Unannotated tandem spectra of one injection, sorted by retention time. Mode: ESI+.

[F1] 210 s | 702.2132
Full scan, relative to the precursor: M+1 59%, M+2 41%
(60.0705,57%), (91.0581,100%), (253.3178,76%), (263.8596,67%), (374.9196,85%), (496.5660,64%),
(524.2361,64%)

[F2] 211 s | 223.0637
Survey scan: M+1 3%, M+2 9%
(91.0580,14%), (185.8790,13%), (205.9743,13%), (207.0335,22%), (223.0635,100%)

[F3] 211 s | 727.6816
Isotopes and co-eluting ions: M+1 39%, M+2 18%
(64.2173,77%), (94.5719,82%), (130.1931,77%), (548.4521,99%), (699.7421,100%)

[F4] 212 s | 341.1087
(76.0005,6%), (173.0966,14%), (182.8167,7%), (217.0439,6%), (281.0511,11%), (299.0619,100%),
(325.4042,7%)

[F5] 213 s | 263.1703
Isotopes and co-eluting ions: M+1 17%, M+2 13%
(101.0090,8%), (119.0192,100%), (137.0296,52%), (160.9869,3%), (161.0401,37%), (161.0656,94%),
(179.0512,25%), (179.0760,76%), (198.0284,4%), (243.0685,3%)

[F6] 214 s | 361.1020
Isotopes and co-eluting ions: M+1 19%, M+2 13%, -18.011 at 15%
(74.3260,50%), (114.7726,56%), (155.1960,51%), (250.8722,58%), (277.0078,100%)

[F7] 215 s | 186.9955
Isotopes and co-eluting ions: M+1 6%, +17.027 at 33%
(70.0413,18%), (104.9927,100%), (106.6974,21%), (135.7849,23%), (145.0967,25%)

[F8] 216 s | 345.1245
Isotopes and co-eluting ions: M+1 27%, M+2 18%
(59.8049,14%), (88.5550,15%), (89.6534,15%), (99.6156,14%), (113.7674,16%), (123.3897,14%),
(245.3849,18%), (261.0296,100%), (263.6942,17%), (285.3001,23%)

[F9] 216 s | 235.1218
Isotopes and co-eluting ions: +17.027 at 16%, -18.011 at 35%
(53.4202,82%), (58.8134,79%), (61.4474,80%), (63.6128,100%), (88.8048,88%), (100.4471,90%),
(107.8733,77%), (130.9871,83%), (140.6105,88%), (230.1877,99%)

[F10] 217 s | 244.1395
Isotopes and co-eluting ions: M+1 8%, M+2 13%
(101.0087,6%), (119.0192,100%), (137.0295,76%), (142.0350,69%), (160.0455,35%), (161.0412,10%),
(161.0658,95%), (179.0512,14%), (179.0763,82%), (184.0823,9%)

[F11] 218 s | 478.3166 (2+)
(88.1127,24%), (135.0807,49%), (185.5451,7%), (209.1169,100%), (251.1638,28%), (300.0895,8%),
(309.5640,8%), (383.2919,9%), (407.3152,9%), (462.2755,7%)

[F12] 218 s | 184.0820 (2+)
(101.0089,12%), (119.0191,100%), (121.7983,3%), (137.0295,62%), (137.9021,4%), (142.0350,35%),
(160.0451,19%), (161.0409,4%), (161.0661,11%), (179.0760,8%)

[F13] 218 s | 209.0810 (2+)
(107.0496,8%), (135.0805,100%), (149.0233,29%), (149.0439,2%), (167.0555,21%)

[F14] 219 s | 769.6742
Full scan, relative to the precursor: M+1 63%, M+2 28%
(65.9283,87%), (77.0445,86%), (94.9542,84%), (181.8906,84%), (189.0534,82%), (268.1356,97%),
(432.0692,91%), (468.8837,100%)

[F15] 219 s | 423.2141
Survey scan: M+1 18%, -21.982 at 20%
(92.9958,56%), (174.2198,62%), (315.7985,60%), (423.2116,100%)

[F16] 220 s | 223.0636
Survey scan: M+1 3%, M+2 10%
(50.8548,14%), (61.0977,14%), (61.3620,12%), (78.2291,12%), (78.5635,13%), (89.1945,14%),
(98.7028,13%), (207.0327,18%), (223.0635,100%)

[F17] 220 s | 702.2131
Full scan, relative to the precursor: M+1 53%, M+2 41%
(50.9210,62%), (54.0270,81%), (91.0579,100%), (527.7244,91%), (553.9043,91%)

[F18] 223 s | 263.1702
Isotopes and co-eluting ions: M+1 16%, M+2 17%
(77.9999,6%), (101.0091,7%), (101.9501,5%), (119.0191,100%), (137.0296,65%), (161.0396,41%),
(161.0659,100%), (179.0502,27%), (179.0760,96%), (221.1226,8%)

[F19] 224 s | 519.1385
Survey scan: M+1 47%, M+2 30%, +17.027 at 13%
(52.9327,67%), (91.0580,87%), (124.1283,90%), (447.8640,100%)

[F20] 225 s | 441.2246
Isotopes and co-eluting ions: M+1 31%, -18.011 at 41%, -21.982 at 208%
(50.8085,25%), (51.2168,27%), (58.0955,24%), (70.0557,25%), (91.5125,27%), (108.5996,31%),
(202.8764,34%), (297.6353,31%), (441.2232,100%)

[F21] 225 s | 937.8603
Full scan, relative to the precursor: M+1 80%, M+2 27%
(129.8472,86%), (156.9807,79%), (214.1413,94%), (220.0406,92%), (329.9483,100%), (611.2557,98%),
(629.2294,94%)

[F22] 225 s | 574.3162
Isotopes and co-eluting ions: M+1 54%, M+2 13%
(59.9460,84%), (59.9493,87%), (81.9485,85%), (110.9567,100%)

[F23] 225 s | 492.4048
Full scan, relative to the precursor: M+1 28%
(52.3613,48%), (69.7021,51%), (71.4848,57%), (81.8103,56%), (102.1283,100%), (324.1839,62%),
(400.7866,56%)

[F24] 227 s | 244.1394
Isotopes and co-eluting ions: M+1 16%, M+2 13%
(119.0193,96%), (137.0205,10%), (137.0294,59%), (142.0352,63%), (160.0451,29%), (161.0397,11%),
(161.0658,100%), (179.0763,80%)

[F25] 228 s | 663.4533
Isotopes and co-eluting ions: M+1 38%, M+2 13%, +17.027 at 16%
(145.1567,88%), (158.9634,85%), (505.0464,98%), (565.9159,100%), (566.6860,85%), (576.5862,86%)

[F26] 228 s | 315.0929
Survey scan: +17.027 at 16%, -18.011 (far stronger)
(69.6162,90%), (86.4597,84%), (102.1507,76%), (106.9203,88%), (186.5003,88%), (214.8082,92%),
(238.6225,100%), (272.6624,89%)

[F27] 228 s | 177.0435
(58.3708,73%), (63.8702,74%), (80.2128,72%), (80.4235,96%), (81.4230,100%), (86.0269,72%),
(137.7811,98%)

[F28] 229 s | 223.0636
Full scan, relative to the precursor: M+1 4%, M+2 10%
(72.2833,22%), (82.6505,25%), (95.9749,26%), (103.8188,22%), (182.6880,22%), (182.7049,23%),
(223.0636,100%)

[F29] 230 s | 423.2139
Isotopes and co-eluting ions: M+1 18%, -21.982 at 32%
(59.3621,80%), (66.1026,79%), (84.1537,82%), (104.6236,79%), (115.4270,90%), (131.3179,86%),
(136.2478,79%), (155.9694,91%), (260.0967,99%), (423.2116,100%)

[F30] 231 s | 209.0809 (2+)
(107.0496,8%), (135.0805,100%), (149.0235,24%), (167.0553,13%)

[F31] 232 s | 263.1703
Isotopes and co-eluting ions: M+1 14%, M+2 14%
(105.0824,10%), (119.0192,100%), (137.0293,71%), (161.0413,28%), (161.0658,87%), (179.0523,36%),
(179.0762,90%)

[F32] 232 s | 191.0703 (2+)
(57.0344,2%), (107.0493,7%), (121.0290,3%), (135.0805,28%), (136.9940,3%), (147.0799,3%),
(149.0233,100%), (167.0339,3%), (167.0557,16%), (210.3933,2%)

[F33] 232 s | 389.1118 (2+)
(52.5826,70%), (78.4907,83%), (84.2883,69%), (93.8162,69%), (97.4079,72%), (195.6295,79%),
(225.0417,95%), (299.0617,87%), (341.1058,100%)

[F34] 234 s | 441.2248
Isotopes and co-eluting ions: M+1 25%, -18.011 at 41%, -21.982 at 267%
(50.0221,44%), (55.7427,43%), (70.2581,44%), (74.1959,43%), (80.2900,39%), (87.7356,41%),
(97.8886,42%), (111.5509,44%), (441.2220,100%)

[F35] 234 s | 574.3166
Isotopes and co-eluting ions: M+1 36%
(55.2764,89%), (73.1480,80%), (84.6660,91%), (91.0733,86%), (132.6619,90%), (136.2399,87%),
(162.2188,91%), (164.3378,100%), (371.7649,98%), (380.8199,92%)

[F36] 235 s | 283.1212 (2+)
(73.9212,4%), (88.3370,4%), (91.5061,4%), (131.4275,4%), (179.5986,4%), (223.0634,59%),
(225.0427,100%), (227.0228,9%), (258.8974,5%), (273.9782,4%)

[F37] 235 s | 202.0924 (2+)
(55.6358,7%), (57.7137,7%), (111.8252,10%), (137.9805,9%), (142.0350,22%), (145.7539,10%),
(160.0457,100%), (178.0559,79%), (196.8896,9%)

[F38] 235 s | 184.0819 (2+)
(89.8743,9%), (101.0086,9%), (101.1162,13%), (119.0190,100%), (132.9916,8%), (137.0294,70%),
(142.0348,40%), (159.6729,8%), (160.0453,23%), (169.0308,10%)

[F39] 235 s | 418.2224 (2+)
(89.3288,6%), (117.0548,18%), (130.1581,6%), (135.0802,40%), (161.0952,8%), (173.0963,11%),
(191.1064,100%), (209.1169,49%), (210.9367,6%), (390.0609,7%)

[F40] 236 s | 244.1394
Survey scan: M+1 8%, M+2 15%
(79.9920,8%), (81.8937,8%), (85.9127,9%), (119.0191,100%), (137.0298,65%), (142.0351,50%),
(160.0454,35%), (161.0657,84%), (179.0609,11%), (179.0760,84%)

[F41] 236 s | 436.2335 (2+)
(50.7718,2%), (72.9998,2%), (100.0016,2%), (104.2583,3%), (117.0550,6%), (135.0806,32%),
(178.9798,3%), (209.1170,100%)

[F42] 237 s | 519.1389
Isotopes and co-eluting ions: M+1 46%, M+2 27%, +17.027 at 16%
(90.0182,76%), (109.0246,75%), (125.9210,75%), (167.0567,81%), (299.0612,100%), (386.4300,79%)

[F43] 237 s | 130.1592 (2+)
(57.0707,1%), (70.6219,1%), (72.0816,1%), (74.0973,4%), (78.1583,1%), (86.0969,1%),
(88.1127,39%), (94.5361,1%), (122.3434,1%), (130.1591,100%)

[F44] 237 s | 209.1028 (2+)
(107.0495,6%), (135.0805,100%), (149.0234,24%), (167.0553,12%)

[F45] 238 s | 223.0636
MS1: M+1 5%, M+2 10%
(52.2909,25%), (54.9919,26%), (65.7034,26%), (75.7169,25%), (163.6711,27%), (184.6564,36%),
(201.0349,30%), (223.0638,100%)

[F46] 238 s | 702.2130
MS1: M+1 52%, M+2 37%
(62.3857,76%), (62.8289,70%), (64.3289,81%), (81.8249,76%), (98.6564,83%), (138.3143,79%),
(139.7554,81%), (149.6185,88%), (532.9352,100%), (694.5903,88%)

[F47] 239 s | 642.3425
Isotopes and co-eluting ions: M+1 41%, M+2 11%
(185.1167,89%), (231.0186,92%), (369.9832,96%), (409.9903,99%), (589.2423,100%)

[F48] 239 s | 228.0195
(51.0510,21%), (53.9730,22%), (205.9878,100%)

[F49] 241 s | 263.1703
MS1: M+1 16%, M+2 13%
(82.9334,6%), (108.9180,6%), (119.0191,96%), (137.0296,57%), (148.8499,6%), (160.0454,10%),
(161.0389,30%), (161.0657,100%), (179.0519,19%), (179.0762,87%)

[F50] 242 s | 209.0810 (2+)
(107.0495,6%), (135.0805,100%), (149.0234,24%), (167.0555,12%)

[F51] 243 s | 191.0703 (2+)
(99.0814,2%), (102.5935,3%), (107.0496,8%), (120.0230,2%), (135.0804,35%), (139.5322,3%),
(149.0234,100%), (151.3661,2%), (167.0554,12%), (169.0333,3%)

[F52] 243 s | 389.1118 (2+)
(60.3641,73%), (60.7948,76%), (81.8937,70%), (87.0248,76%), (118.3519,71%), (119.9494,85%),
(178.6847,81%), (235.7829,86%), (291.0992,92%), (322.0957,100%)

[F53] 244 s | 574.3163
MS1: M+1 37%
(52.8975,76%), (62.9661,75%), (98.0954,84%), (200.2162,87%), (307.2674,97%), (442.4547,100%)

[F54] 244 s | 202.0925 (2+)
(66.3913,6%), (79.8867,6%), (84.1093,6%), (84.8274,5%), (102.0916,7%), (142.0350,24%),
(160.0454,100%), (170.6615,7%), (178.0559,73%), (192.5419,6%)

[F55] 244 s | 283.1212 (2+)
(69.4660,5%), (85.9987,6%), (114.8252,5%), (137.2253,5%), (223.0637,62%), (225.0426,100%),
(227.0218,19%), (257.9290,6%), (285.7958,6%), (301.0591,10%)

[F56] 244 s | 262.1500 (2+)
(65.8664,5%), (66.2739,5%), (70.0939,5%), (109.3724,6%), (142.0345,9%), (145.8371,6%),
(160.0456,100%), (178.0560,71%), (178.8748,6%), (188.8555,6%)

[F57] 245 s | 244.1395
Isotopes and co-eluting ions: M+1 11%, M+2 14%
(84.1052,8%), (101.0095,9%), (119.0192,100%), (137.0297,84%), (142.0349,63%), (160.0454,27%),
(161.0659,85%), (179.0761,74%), (209.1361,9%)

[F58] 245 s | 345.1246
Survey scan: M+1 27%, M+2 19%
(95.9136,17%), (166.0265,21%), (235.0515,20%), (261.0295,100%), (284.2958,21%), (285.2967,28%),
(308.3770,17%)

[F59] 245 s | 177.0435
(66.0503,79%), (93.8955,85%), (94.9482,80%), (155.0974,100%)

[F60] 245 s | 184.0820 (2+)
(68.6294,6%), (101.0091,7%), (119.0191,100%), (135.7451,6%), (137.0295,62%), (142.0350,35%),
(160.0459,16%), (161.0656,12%), (191.8997,6%), (196.3828,6%)

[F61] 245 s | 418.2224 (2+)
(117.0548,25%), (126.1865,6%), (135.0803,35%), (161.0967,7%), (162.4355,6%), (173.0962,9%),
(191.1066,100%), (209.1170,60%), (210.0377,6%), (348.6835,10%)

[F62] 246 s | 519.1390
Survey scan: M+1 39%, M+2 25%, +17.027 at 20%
(52.7052,81%), (53.1224,74%), (56.0274,77%), (88.7032,89%), (104.2828,90%), (121.8010,89%),
(158.5711,94%), (237.0553,90%), (248.3730,100%), (292.8097,98%)

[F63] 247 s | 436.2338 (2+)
(85.5430,3%), (117.0550,9%), (128.2549,3%), (135.0805,36%), (209.0970,5%), (209.1171,100%),
(209.4880,3%), (395.9159,3%), (397.3827,3%), (400.1650,4%)

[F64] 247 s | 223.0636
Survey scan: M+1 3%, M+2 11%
(54.5074,15%), (66.2928,16%), (67.0829,13%), (91.1215,17%), (96.1662,21%), (223.0643,100%)

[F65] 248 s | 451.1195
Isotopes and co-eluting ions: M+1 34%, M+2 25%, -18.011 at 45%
(64.0138,72%), (86.8793,81%), (400.0422,88%), (415.1410,100%)

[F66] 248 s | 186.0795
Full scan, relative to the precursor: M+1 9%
(121.0164,100%), (139.0274,44%), (144.0329,44%), (176.9194,32%)

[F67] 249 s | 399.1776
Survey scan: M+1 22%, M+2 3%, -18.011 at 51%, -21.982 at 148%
(54.0773,23%), (73.9644,23%), (118.9563,24%), (230.7424,27%), (237.0865,28%), (244.7932,27%),
(266.0291,29%), (310.1484,28%), (349.1984,28%), (399.1760,100%)

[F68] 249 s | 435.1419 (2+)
(65.2575,32%), (108.0348,31%), (110.2661,31%), (119.0744,32%), (151.1657,34%), (194.6570,34%),
(361.1479,40%), (399.1640,100%), (441.1961,38%), (443.0043,35%)

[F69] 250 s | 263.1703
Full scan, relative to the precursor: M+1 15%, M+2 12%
(56.0219,4%), (60.0841,4%), (85.9990,4%), (119.0192,96%), (137.0294,70%), (161.0414,25%),
(161.0658,100%), (179.0503,18%), (179.0760,83%), (203.1126,5%)

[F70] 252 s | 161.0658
(57.9054,79%), (60.8786,80%), (62.3278,87%), (69.9938,100%), (78.4034,97%), (92.1553,100%),
(153.6399,84%)

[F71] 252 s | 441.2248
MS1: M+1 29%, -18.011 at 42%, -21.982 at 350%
(57.6355,100%)

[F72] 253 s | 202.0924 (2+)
(57.6614,5%), (58.6663,4%), (58.7815,5%), (92.8690,5%), (119.0193,12%), (121.0076,5%),
(142.0350,22%), (160.0454,100%), (178.0559,73%), (182.3346,5%)

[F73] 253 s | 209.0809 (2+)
(107.0494,7%), (135.0804,100%), (149.0233,24%), (167.0553,11%)

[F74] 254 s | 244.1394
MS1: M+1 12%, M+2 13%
(101.0090,13%), (119.0192,100%), (137.0297,67%), (142.0350,56%), (143.0559,5%), (160.0455,33%),
(161.0415,7%), (161.0658,85%), (179.0515,7%), (179.0762,60%)

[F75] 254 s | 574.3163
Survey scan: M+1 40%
(64.8993,82%), (109.0509,90%), (135.0808,100%), (171.8171,90%), (244.0670,93%)

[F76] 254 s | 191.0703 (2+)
(107.0497,5%), (135.0805,31%), (142.9905,2%), (145.3214,2%), (147.0804,3%), (149.0233,100%),
(149.2464,2%), (157.0685,2%), (167.0552,10%), (169.0352,4%)

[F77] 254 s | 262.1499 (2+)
(61.9182,4%), (64.8233,3%), (97.0046,3%), (125.6334,3%), (142.0349,9%), (160.0453,100%),
(162.8005,4%), (178.0559,62%), (178.0929,5%), (209.4864,3%)

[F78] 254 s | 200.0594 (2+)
(68.0479,8%), (96.1300,8%), (98.9757,51%), (116.1070,15%), (116.9860,68%), (132.9933,12%),
(134.9967,100%), (153.0074,37%), (153.9675,14%), (176.9818,47%)

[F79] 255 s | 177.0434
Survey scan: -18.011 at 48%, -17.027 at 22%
(59.5428,71%), (77.1093,89%), (109.2043,100%), (159.8970,82%)

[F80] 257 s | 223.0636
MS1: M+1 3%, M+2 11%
(59.9783,17%), (60.0796,17%), (114.8469,17%), (138.9892,23%), (174.9506,18%), (205.0786,20%),
(223.0636,100%)

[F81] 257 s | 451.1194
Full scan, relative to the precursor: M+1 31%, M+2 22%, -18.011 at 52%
(68.2914,83%), (74.5673,76%), (82.9683,76%), (106.5138,100%), (110.6204,85%), (134.8632,89%),
(165.3782,91%), (175.1304,82%), (436.5573,97%)

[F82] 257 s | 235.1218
(64.9517,62%), (118.1228,100%), (124.8598,62%), (150.9913,73%), (177.9081,65%), (219.2600,73%)

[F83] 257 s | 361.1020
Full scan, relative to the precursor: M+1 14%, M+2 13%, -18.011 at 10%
(127.8831,59%), (197.8067,49%), (277.0081,100%), (354.7337,51%)

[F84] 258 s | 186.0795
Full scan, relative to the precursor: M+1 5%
(107.1263,32%), (121.0169,100%), (139.0271,87%), (144.0322,39%), (162.0433,41%)

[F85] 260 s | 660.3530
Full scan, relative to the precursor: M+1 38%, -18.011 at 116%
(82.9553,74%), (97.0052,83%), (107.0503,80%), (118.9549,92%), (119.8574,73%), (135.0805,96%),
(214.0936,82%), (244.9251,100%), (583.3949,92%), (583.4879,93%)

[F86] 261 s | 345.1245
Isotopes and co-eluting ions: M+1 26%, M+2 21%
(60.0240,7%), (261.0304,100%), (282.7824,9%), (285.2988,20%)

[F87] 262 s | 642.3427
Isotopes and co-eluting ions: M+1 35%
(77.0861,71%), (171.9688,80%), (268.1802,100%), (548.3383,90%)

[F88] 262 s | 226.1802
(94.1065,69%), (120.0202,80%), (161.0470,100%), (180.1748,84%), (226.1792,94%)

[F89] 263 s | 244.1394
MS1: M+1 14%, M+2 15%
(61.8935,3%), (101.0090,10%), (119.0192,100%), (124.0238,5%), (137.0295,69%), (142.0350,65%),
(160.0455,36%), (161.0454,4%), (161.0659,79%), (179.0763,73%)

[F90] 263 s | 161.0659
(59.2120,82%), (72.8620,90%), (100.5272,85%), (101.7454,95%), (107.2480,83%), (143.8743,100%)

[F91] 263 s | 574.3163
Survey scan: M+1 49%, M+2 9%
(59.0380,79%), (71.0176,78%), (349.1910,100%), (563.0922,100%)

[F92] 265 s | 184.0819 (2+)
(86.0969,5%), (87.1007,3%), (100.1123,4%), (101.0090,5%), (119.0191,100%), (137.0295,59%),
(142.0350,33%), (160.0456,21%), (161.0660,13%), (179.0764,10%)

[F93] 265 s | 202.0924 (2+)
(92.7087,5%), (108.7802,5%), (119.0192,11%), (136.0453,6%), (142.0348,30%), (147.1081,5%),
(151.0877,5%), (160.0453,100%), (178.0558,85%), (211.8006,5%)

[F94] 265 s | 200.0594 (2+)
(98.9759,58%), (114.9833,10%), (116.1075,13%), (116.9862,80%), (132.9935,11%), (134.9966,100%),
(153.0071,35%), (153.9671,18%), (158.1174,9%), (176.9822,39%)

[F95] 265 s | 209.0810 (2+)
(107.0496,6%), (135.0804,100%), (149.0234,25%), (167.0555,12%)

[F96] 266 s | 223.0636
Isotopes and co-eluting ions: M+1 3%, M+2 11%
(59.2245,14%), (61.6879,15%), (62.0002,14%), (68.1556,15%), (81.3141,17%), (81.5779,17%),
(88.1991,18%), (175.7077,17%), (223.0635,100%)

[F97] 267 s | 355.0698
(70.9754,12%), (91.0580,100%), (285.0097,62%), (355.0700,19%)

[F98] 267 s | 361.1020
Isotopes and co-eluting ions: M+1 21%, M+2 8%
(53.6853,39%), (135.6921,42%), (207.1857,44%), (258.9982,64%), (277.0073,100%), (353.5960,46%)

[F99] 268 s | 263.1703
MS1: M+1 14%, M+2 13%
(101.0092,6%), (101.9502,5%), (119.0191,100%), (137.0295,64%), (160.0446,6%), (161.0396,25%),
(161.0657,89%), (179.0517,14%), (179.0761,86%), (203.1128,5%)

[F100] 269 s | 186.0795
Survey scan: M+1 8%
(121.0167,100%), (139.0269,37%), (144.0325,34%), (152.9451,22%), (162.0425,28%)

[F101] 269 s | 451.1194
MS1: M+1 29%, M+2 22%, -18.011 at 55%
(167.9573,64%), (204.1977,59%), (267.7142,63%), (278.8549,69%), (354.4180,69%), (415.1406,100%)

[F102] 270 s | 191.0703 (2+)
(107.0493,5%), (122.1323,2%), (135.0804,28%), (147.0813,2%), (149.0233,100%), (167.0554,9%),
(169.0343,2%)

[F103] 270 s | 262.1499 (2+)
(89.8638,3%), (142.0354,12%), (160.0452,100%), (176.8121,4%), (178.0558,68%), (178.0906,3%),
(202.0918,6%), (220.1061,3%), (270.2348,3%), (280.3183,3%)

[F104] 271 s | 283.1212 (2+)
(82.3531,3%), (88.2694,4%), (110.6361,3%), (112.8188,4%), (197.2489,3%), (223.0634,56%),
(225.0426,100%), (227.0212,10%), (295.9439,4%), (297.5673,4%)

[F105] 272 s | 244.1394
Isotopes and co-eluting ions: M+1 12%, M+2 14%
(101.0090,9%), (104.0174,3%), (119.0192,100%), (137.0294,69%), (142.0350,55%), (160.0456,34%),
(161.0452,6%), (161.0658,82%), (179.0762,70%), (184.0814,5%)

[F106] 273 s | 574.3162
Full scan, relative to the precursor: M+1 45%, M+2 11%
(105.0071,83%), (146.8950,77%), (189.8812,81%), (228.1011,97%), (262.9964,87%), (556.2518,100%)

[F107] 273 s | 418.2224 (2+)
(117.0550,16%), (134.8829,6%), (135.0805,48%), (153.0139,5%), (161.0960,8%), (164.6372,5%),
(191.1066,100%), (209.1176,41%), (227.1398,6%), (343.0779,5%)

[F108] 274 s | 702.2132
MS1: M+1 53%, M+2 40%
(54.2452,59%), (67.4252,74%), (101.7598,71%), (125.3405,76%), (165.5540,70%), (167.0566,71%),
(183.2273,76%), (355.0676,100%)

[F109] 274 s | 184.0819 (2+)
(68.0086,4%), (101.0088,6%), (119.0192,100%), (137.0295,70%), (142.0350,41%), (155.1435,5%),
(158.4532,4%), (160.0452,21%), (161.0654,11%), (179.0763,9%)

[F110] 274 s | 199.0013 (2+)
(61.0334,11%), (67.4051,11%), (79.7447,13%), (116.9721,49%), (131.9952,27%), (175.9855,100%)

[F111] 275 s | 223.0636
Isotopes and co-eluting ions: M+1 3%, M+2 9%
(104.1312,21%), (147.9581,21%), (156.1893,24%), (223.0639,100%)

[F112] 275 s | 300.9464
(63.0176,58%), (136.9399,99%), (138.1839,66%), (203.8578,59%), (225.0425,100%)

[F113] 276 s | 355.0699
(55.5371,11%), (59.1369,11%), (69.5413,11%), (91.0577,100%), (111.1622,15%), (115.4707,14%),
(153.0025,14%), (234.6137,15%), (285.0089,48%)

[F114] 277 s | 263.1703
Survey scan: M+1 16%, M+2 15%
(101.0091,7%), (119.0192,95%), (137.0296,62%), (137.9713,4%), (160.0458,7%), (161.0394,22%),
(161.0658,100%), (179.0514,17%), (179.0762,85%), (203.1132,7%)

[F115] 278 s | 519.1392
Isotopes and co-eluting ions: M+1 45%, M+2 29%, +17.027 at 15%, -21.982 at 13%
(52.9423,39%), (57.9672,37%), (81.0285,47%), (174.8947,51%), (203.9756,55%), (239.1290,46%),
(299.0619,100%)

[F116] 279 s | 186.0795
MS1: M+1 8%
(98.0310,24%), (121.0166,100%), (139.0268,37%), (144.0328,50%), (182.8385,24%)

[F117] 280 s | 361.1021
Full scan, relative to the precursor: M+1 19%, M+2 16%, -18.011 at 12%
(113.1171,38%), (145.9061,39%), (219.0813,40%), (277.0080,100%)

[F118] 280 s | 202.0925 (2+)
(59.3352,6%), (70.4139,5%), (73.5630,6%), (84.4854,5%), (105.6202,6%), (119.0190,7%),
(136.0459,7%), (142.0351,23%), (160.0455,100%), (178.0559,70%)

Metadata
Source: Homo sapiens
Acquired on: Thermo Scientific Q Exactive Orbitrap
Study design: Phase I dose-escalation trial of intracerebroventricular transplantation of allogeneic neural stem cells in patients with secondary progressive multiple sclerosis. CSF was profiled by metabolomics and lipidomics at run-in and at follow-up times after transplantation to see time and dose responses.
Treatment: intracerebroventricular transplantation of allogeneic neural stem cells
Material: cerebrospinal fluid
Clinical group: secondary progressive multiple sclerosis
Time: run-in end (before transplantation)
Method: lipidomics positive mode
Data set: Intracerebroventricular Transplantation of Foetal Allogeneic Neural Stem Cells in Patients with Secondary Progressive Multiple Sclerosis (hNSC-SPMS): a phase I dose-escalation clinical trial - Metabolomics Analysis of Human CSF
